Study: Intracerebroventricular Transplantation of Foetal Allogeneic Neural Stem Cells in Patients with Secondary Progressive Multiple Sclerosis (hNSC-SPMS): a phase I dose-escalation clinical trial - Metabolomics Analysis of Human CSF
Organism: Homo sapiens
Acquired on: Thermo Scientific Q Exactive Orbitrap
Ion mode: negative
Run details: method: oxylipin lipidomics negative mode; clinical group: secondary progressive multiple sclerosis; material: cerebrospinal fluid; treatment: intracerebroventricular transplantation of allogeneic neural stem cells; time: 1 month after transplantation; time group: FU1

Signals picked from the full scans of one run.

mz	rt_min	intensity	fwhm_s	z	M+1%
344.960	2.43	2.6e4	2	-	-
331.071	2.43	2.6e4	2	-	-
145.930	2.43	2.6e4	36	-	-
411.949	2.43	2.5e4	2	-	-
377.929	2.43	2.5e4	3	-	-
270.216	2.43	2.5e4	36	-	-
756.074	2.43	2.4e4	3	-	-
329.927	2.43	2.0e4	2	-	-
339.956	2.43	1.9e4	2	-	-
227.129	2.43	5.3e4	41	-	-
372.066	2.43	2.3e4	49	-	-
300.025	2.44	1.4e5	3	-	-
301.023	2.44	9.8e4	3	-	-
236.912	2.44	2.8e4	20	-	-
292.995	2.44	2.8e4	2	-	-
367.014	2.44	2.6e4	2	-	-
353.014	2.44	2.5e4	2	-	-
270.079	2.45	1.9e5	2	1	16
118.926	2.46	6.2e4	5	-	-
327.974	2.46	2.6e4	5	-	-
289.166	2.46	2.7e4	3	-	-
201.113	2.47	1.6e5	7	1	13
223.094	2.47	2.4e4	7	-	-
381.203	2.48	7.7e4	4	1	25
301.006	2.48	1.4e5	3	-	-
152.034	2.48	6.7e4	3	-	-
285.090	2.48	3.8e4	2	-	-
435.082	2.48	3.7e4	146	-	-
302.005	2.48	2.9e4	3	-	-
282.995	2.48	2.3e4	9	-	-
303.003	2.48	1.9e4	2	-	-
583.257	2.49	1.6e5	2	1	36
605.240	2.49	2.4e4	2	-	-
224.032	2.50	6.4e4	3	-	-
375.025	2.50	2.3e4	6	-	-
159.102	2.50	8.4e4	5	-	-
296.148	2.51	3.7e4	3	-	-
198.059	2.51	2.4e4	2	-	-
180.972	2.52	1.0e5	73	-	-
187.133	2.52	6.1e4	18	-	-
206.972	2.52	3.2e4	70	-	-
182.118	2.52	2.1e4	18	-	-
367.014	2.52	2.8e4	2	-	-
300.026	2.53	1.1e5	3	-	-
301.023	2.53	8.1e4	3	-	-
127.038	2.53	2.7e4	2	-	-
353.014	2.53	2.2e4	2	-	-
118.926	2.54	5.6e4	2	-	-
152.978	2.57	4.9e4	72	-	-
237.044	2.57	3.3e4	4	-	-
239.129	2.57	2.5e4	32	-	-
181.897	2.57	1.9e4	49	-	-
179.936	2.57	1.9e4	63	-	-
253.955	2.58	3.4e4	65	-	-
304.914	2.58	3.1e4	75	-	-
359.150	2.58	2.1e4	3	-	-
230.956	2.58	2.0e4	70	-	-
397.889	2.58	1.9e4	50	-	-
417.213	2.59	3.8e4	6	-	-
200.858	2.60	1.9e4	74	-	-
411.239	2.61	2.8e4	3	-	-
178.948	2.61	2.2e4	87	-	-
178.977	2.61	8.8e4	72	-	-
487.255	2.61	5.6e4	3	1	32
251.176	2.61	2.1e4	2	-	-
152.034	2.62	7.0e4	3	-	-
127.039	2.62	2.9e4	6	-	-
271.155	2.64	5.5e4	8	-	-
367.159	2.65	6.1e4	2	-	-
287.045	2.65	2.8e5	2	-	-
242.038	2.65	2.3e5	2	1	9
211.046	2.65	2.1e5	3	-	-
243.036	2.65	1.9e5	2	-	-
168.999	2.65	1.0e5	3	-	-
151.987	2.65	6.1e4	3	-	-
152.985	2.65	3.9e4	2	-	-
288.043	2.65	3.8e4	2	-	-
152.967	2.65	3.8e4	2	-	-
277.016	2.65	3.7e4	2	-	-
343.962	2.65	3.5e4	2	-	-
385.962	2.65	3.0e4	2	-	-
213.025	2.65	2.9e4	2	-	-
289.041	2.65	2.9e4	2	-	-
180.923	2.65	2.6e4	90	-	-
340.964	2.65	2.5e4	2	-	-
257.176	2.66	2.9e4	94	-	-
285.171	2.66	2.5e4	15	-	-
371.190	2.67	6.1e4	2	-	-
240.063	2.68	4.8e4	9	-	-
197.118	2.68	2.7e4	30	-	-
215.128	2.69	1.3e5	9	-	-
127.038	2.69	2.3e4	6	-	-
118.926	2.70	5.2e4	6	-	-
237.111	2.70	2.1e4	8	-	-
355.176	2.70	2.3e4	2	-	-
239.089	2.70	2.0e4	3	-	-
208.061	2.70	1.9e4	9	-	-
239.903	2.71	2.6e4	70	-	-
243.070	2.72	3.8e4	2	-	-
339.182	2.73	2.4e4	3	-	-
183.912	2.73	1.9e4	50	-	-
339.920	2.74	2.1e4	71	-	-
303.181	2.75	3.0e4	3	-	-
431.229	2.77	1.1e5	6	1	25
453.211	2.77	2.2e4	3	-	-
245.083	2.77	4.1e4	3	-	-
353.118	2.78	2.1e4	4	-	-
118.926	2.79	5.8e4	7	-	-
240.064	2.80	4.0e4	3	-	-
310.164	2.81	2.4e5	2	1	16
264.158	2.81	9.2e4	2	-	-
300.135	2.81	6.1e4	2	-	-
225.149	2.81	3.8e4	4	-	-
237.044	2.81	3.0e4	3	-	-
354.190	2.81	2.4e4	2	-	-
378.151	2.81	2.1e4	2	-	-
226.987	2.83	7.9e4	5	-	-
249.978	2.85	1.6e5	70	-	-
166.050	2.85	4.1e4	5	-	-
201.149	2.85	3.1e4	18	-	-
300.026	2.85	1.5e5	2	-	-
225.007	2.85	1.2e5	3	-	-
301.023	2.85	9.9e4	3	-	-
345.032	2.85	5.0e4	2	-	-
367.014	2.85	4.5e4	2	-	-
353.014	2.85	4.1e4	2	-	-
255.160	2.88	2.1e4	45	-	-
197.154	2.90	2.1e4	3	-	-
251.096	2.91	2.9e4	7	-	-
369.174	2.92	3.7e4	3	-	-
215.053	2.92	2.5e4	3	-	-
179.071	2.94	9.5e4	3	-	-
127.039	2.94	2.4e4	9	-	-
240.063	2.95	4.8e4	8	-	-
222.085	2.95	2.3e4	3	-	-
209.082	2.95	2.0e4	3	-	-
199.133	2.96	9.0e4	68	-	-
118.926	2.96	5.5e4	6	-	-
289.069	2.96	4.3e4	4	-	-
371.190	2.97	2.0e4	3	-	-
304.040	2.98	3.9e4	4	-	-
269.140	2.98	2.4e4	5	-	-
134.864	2.98	2.3e4	79	-	-
190.011	2.98	1.9e4	67	-	-
221.983	2.99	2.1e4	63	-	-
173.117	2.99	1.0e5	17	-	-
273.171	3.00	5.9e4	13	1	16
222.085	3.02	2.4e4	3	-	-
304.965	3.02	2.4e4	2	-	-
377.004	3.02	2.1e4	3	-	-
289.069	3.03	3.7e4	5	-	-
221.082	3.04	1.9e5	5	-	-
302.005	3.04	8.1e4	3	-	-
303.003	3.04	6.4e4	3	-	-
282.995	3.04	6.0e4	3	-	-
347.011	3.04	5.4e4	3	-	-
281.137	3.04	4.3e4	8	-	-
118.926	3.04	4.9e4	5	-	-
299.186	3.05	3.2e4	7	-	-
211.133	3.06	3.1e4	10	-	-
409.235	3.06	1.9e4	4	-	-
362.172	3.07	2.4e4	2	-	-
317.197	3.08	4.5e4	2	-	-
240.063	3.08	4.4e4	4	-	-
375.025	3.08	2.2e5	3	1	27
357.014	3.08	9.7e4	4	1	30
162.893	3.09	9.8e4	150	-	-
118.926	3.09	5.2e4	13	-	-
439.153	3.10	3.6e4	8	-	-
127.039	3.10	2.6e4	11	-	-
229.144	3.10	1.2e5	7	1	14
413.975	3.10	5.8e4	3	-	-
316.057	3.10	4.7e4	2	-	-
365.034	3.10	2.5e4	2	-	-
315.058	3.11	2.2e5	3	-	-
291.016	3.11	8.9e4	2	-	-
351.035	3.11	8.6e4	2	1	25
403.946	3.11	7.2e4	3	1	21
300.044	3.11	4.8e4	3	-	-
385.021	3.11	4.0e4	2	-	-
295.155	3.11	3.7e4	3	-	-
317.054	3.11	3.5e4	3	-	-
359.022	3.11	2.8e4	2	-	-
301.041	3.11	2.3e4	2	-	-
371.975	3.11	2.2e4	2	-	-
239.092	3.12	8.2e4	3	-	-
511.291	3.12	3.0e4	2	-	-
195.102	3.13	2.7e4	3	-	-
249.113	3.13	5.0e4	6	-	-
256.192	3.15	1.1e5	3	1	17
464.302	3.15	2.4e4	2	-	-
221.118	3.17	1.2e5	7	1	12
289.106	3.17	4.6e4	6	-	-
259.119	3.18	1.9e4	6	-	-
195.138	3.20	3.0e4	3	-	-
215.165	3.22	7.1e4	6	-	-
116.920	3.22	4.7e4	88	-	-
173.030	3.22	2.5e4	72	-	-
315.181	3.22	7.3e4	4	1	17
127.038	3.22	2.8e4	5	-	-
209.154	3.23	2.0e5	3	1	15
253.144	3.23	9.8e4	3	1	16
324.218	3.23	4.9e4	3	-	-
321.132	3.23	3.8e4	3	-	-
271.228	3.24	2.9e4	94	-	-
202.939	3.24	1.9e4	55	-	-
193.086	3.27	1.6e5	3	-	-
300.025	3.27	6.4e4	6	-	-
427.032	3.27	3.0e4	4	-	-
271.191	3.27	2.3e4	11	-	-
100.932	3.28	2.3e5	71	-	-
403.946	3.28	1.3e5	3	1	20
255.054	3.28	6.2e4	2	-	-
732.177	3.28	2.8e4	89	-	-
137.026	3.28	2.6e4	70	-	-
300.043	3.28	2.9e5	2	1	9
316.057	3.28	2.2e5	2	-	-
413.975	3.28	9.8e4	3	1	26
301.041	3.28	9.4e4	2	-	-
370.977	3.28	8.7e4	2	-	-
292.015	3.28	6.7e4	2	-	-
359.021	3.28	6.7e4	2	-	-
297.580	3.28	6.0e4	2	-	-
684.036	3.28	5.9e4	2	1	47
296.511	3.28	5.8e4	1	-	-
293.013	3.28	5.4e4	2	-	-
372.973	3.28	5.2e4	2	1	34
282.995	3.28	4.5e4	3	-	-
405.027	3.28	3.6e4	2	-	-
368.977	3.28	3.6e4	2	-	-
223.374	3.28	3.4e4	3	-	-
399.010	3.28	3.3e4	3	-	-
405.089	3.28	3.3e4	2	-	-
507.031	3.28	3.3e4	1	-	-
222.680	3.28	3.2e4	4	-	-
359.003	3.28	3.2e4	2	-	-
559.996	3.28	2.8e4	1	-	-
355.028	3.28	2.6e4	3	-	-
204.940	3.28	2.6e4	51	-	-
127.039	3.28	2.6e4	6	-	-
438.965	3.28	2.6e4	1	-	-
463.957	3.28	2.5e4	3	-	-
447.082	3.28	2.5e4	25	-	-
280.988	3.28	2.5e4	3	-	-
343.052	3.28	2.3e4	2	-	-
345.032	3.28	2.0e4	3	-	-
226.029	3.28	1.9e4	4	-	-
407.069	3.29	2.7e5	3	1	23
385.024	3.29	2.6e5	3	1	24
287.045	3.29	1.6e5	3	1	11
357.015	3.29	1.3e5	2	-	-
375.024	3.29	1.3e5	3	1	29
419.960	3.29	1.1e5	3	-	-
434.991	3.29	1.1e5	2	1	36
371.975	3.29	1.0e5	2	-	-
272.992	3.29	9.9e4	3	-	-
686.012	3.29	9.7e4	2	1	54
227.986	3.29	9.5e4	2	-	-
301.006	3.29	9.0e4	3	-	-
208.975	3.29	8.0e4	3	-	-
421.084	3.29	7.8e4	3	1	30
154.946	3.29	7.7e4	3	-	-
527.021	3.29	7.6e4	2	1	37
240.064	3.29	7.3e4	10	-	-
454.981	3.29	7.2e4	2	-	-
321.030	3.29	7.1e4	3	-	-
420.958	3.29	6.4e4	3	1	35
245.996	3.29	5.8e4	3	-	-
461.960	3.29	5.4e4	2	-	-
436.971	3.29	5.3e4	1	-	-
228.983	3.29	4.8e4	3	-	-
431.030	3.29	4.5e4	3	-	-
317.624	3.29	4.4e4	2	-	-
453.013	3.29	4.1e4	2	-	-
364.931	3.29	4.0e4	1	-	-
316.447	3.29	3.7e4	2	-	-
397.003	3.29	3.7e4	3	-	-
416.962	3.29	3.6e4	3	-	-
561.975	3.29	3.5e4	2	-	-
358.014	3.29	3.4e4	3	-	-
285.207	3.29	3.4e4	7	-	-
487.948	3.29	3.4e4	2	-	-
383.033	3.29	3.3e4	2	-	-
393.053	3.29	2.5e4	3	-	-
283.086	3.29	2.4e4	5	-	-
439.963	3.29	2.4e4	2	-	-
377.004	3.29	2.3e4	2	-	-
210.955	3.29	2.2e4	3	-	-
408.933	3.29	1.9e4	1	-	-
320.033	3.29	2.2e5	3	-	-
418.962	3.29	9.4e4	2	-	-
400.989	3.29	6.1e4	2	-	-
385.012	3.29	5.2e4	1	-	-
246.994	3.29	4.2e4	2	-	-
215.004	3.29	3.4e4	3	-	-
468.976	3.29	2.7e4	2	-	-
405.053	3.29	2.6e4	2	-	-
359.084	3.29	2.4e4	4	-	-
369.174	3.29	2.0e4	2	-	-
227.201	3.29	1.9e4	44	-	-
227.165	3.30	1.1e5	6	1	14
166.086	3.30	3.1e4	143	-	-
409.932	3.30	2.5e4	3	-	-
486.950	3.30	2.4e4	2	-	-
261.099	3.31	3.6e4	5	-	-
215.053	3.31	3.2e4	27	-	-
191.107	3.32	2.5e4	4	-	-
217.112	3.33	3.2e4	62	-	-
283.192	3.33	2.5e4	24	-	-
177.091	3.33	3.8e4	4	-	-
115.919	3.35	2.9e5	6	-	-
243.160	3.35	7.8e4	5	1	15
329.233	3.37	1.9e5	4	-	-
324.218	3.37	4.8e4	2	-	-
136.893	3.37	2.2e4	4	-	-
657.158	3.39	1.2e5	146	-	-
373.953	3.39	1.1e5	9	-	-
582.141	3.39	1.1e5	119	-	-
355.028	3.39	2.8e5	5	-	-
160.892	3.39	7.2e4	151	-	-
275.036	3.40	3.0e5	3	-	-
242.038	3.40	3.0e5	3	-	-
221.048	3.40	2.2e5	3	-	-
463.234	3.40	1.8e5	13	-	-
357.014	3.40	1.5e5	3	-	-
535.037	3.40	1.5e5	3	-	-
307.047	3.40	1.4e5	4	-	-
243.035	3.40	3.0e5	3	-	-
222.318	3.40	1.9e5	3	-	-
411.239	3.40	1.9e5	2	-	-
192.980	3.40	1.6e5	3	-	-
285.082	3.40	1.5e5	3	-	-
384.950	3.40	1.4e5	4	-	-
121.028	3.40	1.4e5	148	-	-
729.179	3.40	1.3e5	131	-	-
223.737	3.40	9.5e4	3	-	-
351.034	3.41	2.4e5	2	-	-
224.674	3.41	1.7e5	3	-	-
375.024	3.41	1.5e5	4	-	-
222.222	3.41	1.3e5	2	-	-
146.922	3.41	1.2e5	150	-	-
203.060	3.41	1.2e5	75	-	-
381.966	3.41	1.6e5	4	-	-
150.987	3.41	1.5e5	3	-	-
135.047	3.41	1.3e5	3	-	-
409.969	3.41	1.1e5	5	-	-
530.042	3.41	9.8e4	3	-	-
284.085	3.42	1.3e5	3	-	-
162.892	3.42	1.2e5	26	-	-
102.932	3.42	5.5e4	3	-	-
656.160	3.43	1.7e5	156	-	-
199.133	3.43	8.5e4	30	-	-
338.984	3.43	3.1e5	6	-	-
113.071	3.43	2.6e5	61	-	-
593.122	3.43	1.2e5	18	-	-
123.901	3.43	6.5e4	2	-	-
510.119	3.44	1.5e5	180	-	-
150.066	3.44	7.3e4	58	-	-
321.982	3.44	5.2e4	3	-	-
498.093	3.44	7.3e4	19	-	-
118.925	3.44	6.0e4	2	-	-
277.033	3.44	5.8e4	2	-	-
327.034	3.44	5.0e4	1	-	-
594.123	3.45	7.7e4	3	-	-
162.019	3.45	5.6e4	27	-	-
301.023	3.45	4.5e4	3	-	-
582.141	3.45	1.5e5	33	-	-
238.678	3.45	1.2e5	2	-	-
583.138	3.45	1.1e5	22	-	-
123.055	3.45	7.4e4	37	-	-
201.038	3.45	4.7e4	25	-	-
180.923	3.45	3.6e4	4	-	-
161.045	3.46	6.6e4	10	-	-
145.049	3.46	6.5e4	30	-	-
731.177	3.46	6.2e4	10	-	-
127.086	3.46	4.5e4	2	-	-
318.037	3.46	4.2e4	3	-	-
265.142	3.46	4.2e4	3	-	-
743.140	3.46	3.9e4	23	-	-
105.044	3.46	3.7e4	24	-	-
132.055	3.46	3.1e4	16	-	-
102.955	3.46	3.1e4	56	-	-
166.923	3.46	3.0e4	6	-	-
671.100	3.46	2.8e4	4	-	-
572.112	3.46	2.7e4	13	-	-
159.893	3.46	8.0e4	17	-	-
302.985	3.46	4.5e4	2	-	-
152.977	3.46	3.3e4	12	-	-
144.922	3.46	2.6e4	20	-	-
178.948	3.46	2.4e4	9	-	-
243.160	3.47	2.3e5	4	1	15
499.090	3.47	8.6e4	18	-	-
161.012	3.47	3.2e4	5	-	-
286.969	3.47	3.1e4	5	-	-
119.060	3.47	2.6e4	2	-	-
197.093	3.47	2.5e4	5	-	-
151.039	3.47	2.4e4	21	-	-
209.079	3.47	1.9e4	6	-	-
494.110	3.48	8.1e4	2	-	-
346.054	3.48	5.6e4	3	-	-
